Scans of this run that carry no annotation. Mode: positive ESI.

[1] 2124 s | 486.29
[486.29,999],[484.51,134],[483.31,143],[457.14,171],[447.25,168],[445.28,158],[445.27,231],[443.29,277],[443.25,847],[436.74,171],[430.70,168],[426.25,165],[327.30,174],[273.26,152],[251.28,161],[226.96,137],[195.01,165],[189.98,177],[178.00,146],[130.01,149],[122.10,152],[120.97,174]

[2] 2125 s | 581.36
[581.52,154],[581.36,999],[579.45,171],[579.32,144],[541.25,131],[532.31,144],[512.26,141],[490.89,137],[469.27,148],[418.79,171],[412.78,144],[361.53,137],[318.88,134],[300.14,178],[299.14,704],[271.26,188],[189.10,154],[184.07,154],[155.02,144],[107.10,144],[74.99,154],[53.13,137]

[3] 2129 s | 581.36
[581.48,91],[581.36,999],[579.02,93],[557.27,127],[450.83,103],[440.35,103],[428.36,89],[427.39,85],[413.27,85],[411.56,95],[320.23,145],[319.19,95],[314.68,95],[299.14,473],[262.10,87],[239.12,111],[217.11,89],[212.12,93],[201.17,97],[198.98,99],[184.08,260],[45.22,107]

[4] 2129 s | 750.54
[750.54,661],[748.53,261],[747.61,312],[611.53,271],[610.54,282],[609.52,446],[549.47,389],[463.26,277],[391.28,261],[390.28,379],[387.29,343],[362.28,394],[361.27,548],[330.28,292],[287.24,338],[267.26,261],[260.66,277],[248.25,261],[184.07,999],[183.29,282],[168.97,261],[60.72,261]

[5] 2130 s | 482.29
[482.26,325],[479.29,412],[464.33,444],[464.27,325],[443.25,999],[396.30,476],[371.27,349],[273.71,325],[254.16,341],[221.11,587],[184.07,341],[166.31,341],[140.14,357],[138.10,365],[137.46,325],[132.94,365],[131.08,412],[104.12,389],[104.07,396],[100.01,317],[98.99,349],[93.07,349]

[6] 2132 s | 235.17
[235.27,297],[235.17,999],[235.14,214],[234.98,153],[232.14,139],[227.32,28],[179.11,218],[177.62,107],[168.41,28],[149.04,158],[135.05,256],[131.52,74],[122.06,209]

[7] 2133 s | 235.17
[235.17,999],[235.14,150],[203.63,94],[195.03,126],[180.11,136],[179.10,140],[172.37,91],[167.06,108],[166.48,91],[154.63,21],[149.04,136],[135.00,133],[130.08,126],[125.39,59],[125.06,129],[122.43,70],[122.07,42],[92.08,154],[61.57,70],[52.80,206],[48.82,189]

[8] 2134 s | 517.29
[517.30,893],[513.34,599],[492.60,653],[485.80,546],[483.26,533],[482.30,599],[481.30,519],[473.15,506],[453.26,573],[397.25,679],[363.23,519],[353.29,519],[342.90,533],[339.32,813],[339.28,546],[299.20,519],[256.15,533],[248.20,586],[188.10,706],[170.41,493],[161.07,999],[123.12,613]

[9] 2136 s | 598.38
[598.39,950],[596.16,393],[595.87,385],[595.43,336],[595.37,999],[580.36,336],[551.26,500],[543.35,360],[540.26,393],[538.77,344],[533.35,401],[532.33,778],[473.29,418],[432.78,418],[315.16,393],[313.16,606],[284.02,328],[215.17,434],[184.07,606],[165.14,426],[149.14,352],[135.12,336]

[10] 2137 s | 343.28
[343.29,459],[343.22,533],[341.31,274],[341.22,318],[331.67,348],[327.28,229],[326.24,370],[325.25,326],[284.63,414],[265.27,252],[264.79,355],[264.26,999],[258.31,244],[252.14,407],[250.25,289],[216.15,296],[184.07,725],[171.11,303],[163.08,407],[124.99,296],[116.99,289],[86.13,303]

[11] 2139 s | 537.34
[537.34,999],[535.38,86],[535.33,84],[495.29,84],[446.18,93],[425.22,75],[423.30,113],[398.30,77],[397.31,82],[389.75,95],[366.19,86],[339.21,77],[321.21,79],[289.15,74],[282.64,74],[217.13,79],[216.11,77],[185.14,90],[185.08,84],[184.07,292],[133.01,79],[120.52,108]

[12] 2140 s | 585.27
[582.36,331],[551.82,254],[527.36,191],[504.39,200],[435.20,173],[386.82,182],[337.27,204],[317.21,159],[311.29,204],[301.14,227],[300.15,504],[299.14,999],[288.07,195],[282.11,250],[268.27,213],[257.13,186],[255.23,182],[226.96,250],[201.02,241],[198.09,223],[146.98,191],[104.10,200]

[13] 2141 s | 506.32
[506.44,282],[506.36,355],[506.34,999],[492.47,543],[489.32,302],[484.59,275],[462.04,402],[440.82,268],[388.74,369],[374.16,369],[365.37,543],[365.30,557],[341.31,261],[327.69,275],[324.11,295],[264.26,523],[255.08,309],[147.12,288],[136.99,355],[135.83,342],[109.51,268],[45.24,442]

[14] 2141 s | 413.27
[411.75,307],[375.27,433],[371.78,286],[362.25,342],[357.23,398],[356.14,286],[351.25,300],[339.23,999],[337.26,363],[319.19,286],[283.01,314],[279.22,356],[267.20,300],[252.44,356],[229.66,461],[201.72,280],[168.04,286],[159.06,384],[125.00,440],[101.49,314],[97.29,412],[80.22,321]

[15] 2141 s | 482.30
[480.38,404],[479.23,323],[476.30,414],[464.30,454],[453.60,555],[443.25,646],[384.15,323],[340.31,373],[339.31,464],[313.27,434],[241.23,999],[210.97,353],[205.20,444],[179.07,494],[158.96,474],[147.11,394],[142.03,454],[123.12,494],[107.08,434],[91.70,394],[82.16,434],[59.78,494]

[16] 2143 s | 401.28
[401.33,260],[401.28,999],[387.27,208],[382.23,225],[380.76,283],[380.26,277],[343.20,208],[341.20,225],[339.22,260],[325.63,300],[272.33,208],[268.96,208],[266.29,237],[255.24,294],[251.63,225],[226.05,254],[197.99,208],[150.15,237],[136.92,277],[132.99,260],[90.71,347],[46.38,289]

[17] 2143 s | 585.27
[585.41,270],[583.45,326],[583.27,254],[582.33,292],[566.36,254],[476.32,232],[382.87,254],[300.14,591],[299.21,243],[299.14,999],[298.69,260],[282.14,292],[275.59,243],[266.28,292],[217.48,276],[193.20,243],[185.04,265],[184.07,270],[173.08,270],[149.13,232],[56.24,292],[54.20,243]

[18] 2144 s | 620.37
[620.45,361],[620.38,999],[620.36,898],[618.27,311],[617.51,655],[617.46,479],[597.87,361],[562.22,353],[554.38,470],[458.40,369],[434.30,411],[341.35,302],[341.32,344],[309.12,428],[286.99,302],[201.17,336],[184.07,453],[171.12,302],[147.11,327],[146.99,386],[115.47,319],[107.09,386]

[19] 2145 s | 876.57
[876.57,999],[874.55,655],[864.68,632],[853.27,505],[839.58,586],[808.76,494],[808.62,494],[808.57,838],[800.47,459],[782.75,517],[659.91,574],[626.50,459],[624.51,471],[620.37,528],[589.53,459],[313.29,562],[306.02,505],[290.98,597],[265.20,459],[231.16,562],[146.99,586],[104.10,609]

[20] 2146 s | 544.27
[544.27,612],[544.26,603],[532.36,448],[505.33,379],[498.50,508],[461.32,301],[461.25,388],[459.27,310],[412.78,439],[412.27,396],[362.31,362],[359.34,379],[341.12,310],[286.75,396],[275.20,336],[264.05,344],[257.59,388],[256.00,551],[208.01,396],[184.07,999],[158.96,413],[125.00,344]

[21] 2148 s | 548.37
[548.46,371],[548.37,875],[548.30,333],[546.37,228],[546.27,233],[545.31,205],[530.34,224],[462.26,233],[441.24,233],[414.27,252],[361.27,228],[345.20,257],[315.60,224],[295.11,252],[258.10,371],[185.08,276],[184.07,999],[162.93,205],[125.31,357],[104.11,452],[79.04,233],[70.45,247]

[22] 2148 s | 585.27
[583.31,150],[581.68,127],[552.84,156],[550.79,127],[538.28,141],[520.21,141],[501.39,150],[450.82,130],[447.31,130],[390.27,156],[370.78,127],[300.15,214],[299.14,999],[284.11,127],[282.11,127],[272.14,127],[271.14,124],[264.26,127],[255.15,127],[148.45,130],[103.93,144],[82.99,141]

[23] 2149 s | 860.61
[860.61,248],[860.54,349],[858.61,476],[858.48,349],[857.62,307],[852.51,248],[836.61,248],[794.49,248],[748.52,238],[725.56,639],[667.42,248],[582.74,254],[474.69,259],[356.23,280],[348.13,312],[299.20,264],[267.27,233],[262.03,248],[204.55,312],[184.07,999],[115.39,264],[48.76,233]

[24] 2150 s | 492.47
[492.37,666],[490.81,716],[490.33,999],[489.32,599],[475.76,633],[451.33,932],[386.73,649],[355.31,866],[331.36,666],[330.87,766],[270.97,699],[265.16,899],[264.27,682],[240.91,749],[224.23,616],[215.09,682],[203.18,899],[186.08,682],[172.12,999],[171.07,599],[106.17,666],[56.17,882]

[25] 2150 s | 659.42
[659.40,496],[655.39,317],[628.38,289],[608.40,317],[592.57,310],[522.30,289],[483.35,262],[473.30,255],[453.38,282],[444.26,282],[371.17,999],[334.23,262],[322.88,262],[299.13,255],[279.08,393],[273.69,338],[264.28,365],[258.82,462],[253.50,358],[133.09,289],[122.38,365],[104.12,303]

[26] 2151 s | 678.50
[678.56,240],[678.51,703],[678.33,236],[676.55,206],[620.72,176],[571.37,197],[570.36,193],[514.86,197],[405.28,189],[399.25,167],[381.17,244],[332.09,201],[284.27,184],[228.15,171],[224.13,189],[206.13,283],[189.09,167],[185.07,193],[184.07,999],[183.85,189],[125.00,330],[50.35,274]

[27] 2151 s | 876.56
[876.65,459],[876.57,639],[874.56,999],[811.64,531],[809.58,450],[804.53,405],[782.56,423],[752.52,405],[739.62,414],[738.54,567],[691.45,369],[628.56,477],[627.50,369],[605.60,378],[444.90,387],[434.27,369],[367.23,441],[299.21,378],[286.99,378],[266.26,387],[265.26,468],[146.98,702]

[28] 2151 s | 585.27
[585.35,100],[585.25,146],[583.27,98],[582.42,113],[582.30,100],[581.84,100],[547.94,123],[422.27,105],[421.79,115],[405.34,138],[369.36,105],[339.29,120],[301.15,100],[300.14,100],[299.14,999],[297.12,110],[287.18,135],[286.14,105],[256.13,138],[246.88,98],[211.12,123],[120.11,120]

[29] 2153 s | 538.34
[538.58,217],[538.48,301],[538.34,491],[538.28,206],[535.14,312],[480.33,196],[440.37,185],[439.31,396],[419.05,206],[408.86,222],[380.76,227],[371.27,233],[345.65,264],[297.71,227],[253.28,201],[217.13,275],[185.08,270],[184.08,999],[175.42,328],[135.00,238],[125.00,227],[68.96,243]

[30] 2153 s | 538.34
[538.48,194],[538.35,412],[536.38,189],[536.30,110],[479.48,157],[459.34,147],[455.28,118],[439.32,105],[371.25,118],[370.27,121],[334.16,115],[295.10,102],[289.93,107],[265.28,136],[221.12,126],[185.07,126],[184.07,999],[161.10,123],[147.10,152],[117.97,129],[100.51,102],[59.47,107]

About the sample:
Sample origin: Mus musculus
Mass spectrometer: maXis
Sample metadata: material: intestine
Study: Autism MIA mouse model 20140808
